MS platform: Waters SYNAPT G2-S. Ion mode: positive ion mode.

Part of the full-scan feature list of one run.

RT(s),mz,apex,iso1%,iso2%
269,137.060,2.3e3,-,-
269,175.112,1.8e3,-,-
269,233.153,1.4e3,-,-
269,130.967,9.1e2,-,-
273,387.161,2.1e3,-,-
273,450.173,1.8e3,-,-
273,407.131,1.3e3,-,-
273,220.112,5.5e2,-,-
273,123.117,4.2e2,-,-
273,192.948,4.1e2,-,-
273,166.959,3.9e2,-,-
273,297.164,3.8e2,-,-
273,282.222,2.2e2,-,-
277,172.976,2.7e3,-,-
277,453.170,2.4e3,-,-
277,235.132,2.4e3,-,-
277,223.132,2.3e3,-,-
277,205.122,2.1e3,-,-
277,147.081,1.7e3,-,-
277,269.121,1.5e3,-,-
277,129.070,1.2e3,-,-
277,227.127,1.2e3,-,-
277,453.103,8.3e2,-,-
277,308.184,6.5e2,-,-
277,232.997,6.4e2,-,-
277,305.150,6.4e2,-,-
277,301.076,6.1e2,-,-
277,267.174,3.3e2,-,-
281,223.094,2.0e3,-,-
281,229.141,1.9e3,-,-
281,191.143,1.1e3,-,-
286,163.075,2.8e3,-,-
286,137.988,2.8e3,11,-
286,411.162,2.7e3,-,-
286,130.050,1.5e3,-,-
286,356.243,1.5e3,-,-
286,181.086,1.3e3,-,-
286,291.156,1.2e3,-,-
286,377.194,8.7e2,-,-
286,114.971,5.8e2,-,-
286,122.028,3.5e2,-,-
286,210.034,3.1e2,-,-
289,113.964,2.6e3,-,-
289,307.115,1.4e3,-,-
289,126.972,9.5e2,-,-
289,486.232,9.4e2,43,-
289,158.961,7.7e2,-,-
289,303.196,7.4e2,-,-
289,217.160,6.0e2,-,-
289,250.900,4.7e2,-,-
289,193.159,3.6e2,-,-
289,161.059,3.3e2,-,-
289,124.956,2.8e2,-,-
289,145.930,2.1e2,-,-
292,223.170,1.9e3,-,-
292,281.172,1.4e3,-,-
292,223.908,4.6e2,-,-
292,411.198,4.1e2,-,-
292,479.187,4.0e2,-,-
292,201.956,4.0e2,-,-
292,117.959,3.6e2,-,-
297,247.133,2.7e3,-,-
297,149.096,2.3e3,-,-
297,121.102,1.9e3,-,-
297,265.142,1.3e3,-,-
297,223.063,8.1e2,-,-
297,167.107,7.4e2,-,-
297,209.939,7.2e2,-,-
297,142.967,5.8e2,-,-
297,116.951,3.6e2,-,-
297,112.967,1.9e2,-,-
301,345.187,1.2e3,-,-
301,151.922,9.7e2,-,-
301,427.158,5.2e2,-,-
301,181.933,4.0e2,-,-
301,103.956,2.7e2,-,-
305,360.237,1.2e3,-,-
305,112.956,1.0e3,-,-
305,159.957,9.9e2,-,-
305,218.928,9.0e2,-,-
305,255.158,7.2e2,-,-
305,124.087,3.0e2,-,-
305,213.922,2.3e2,-,-
309,383.131,1.8e3,-,-
309,207.101,1.4e3,-,-
309,299.201,1.1e3,-,-
309,167.917,6.2e2,-,-
309,405.245,3.4e2,-,-
309,309.936,2.9e2,-,-
309,411.235,2.9e2,-,-
314,190.933,1.8e3,-,-
314,370.223,1.2e3,-,-
314,268.911,1.2e3,-,-
314,235.169,1.0e3,-,-
314,236.939,9.7e2,-,-
314,245.894,6.6e2,-,-
314,191.070,6.3e2,-,-
314,271.206,6.3e2,-,-
314,317.211,5.3e2,-,-
314,286.919,4.6e2,-,-
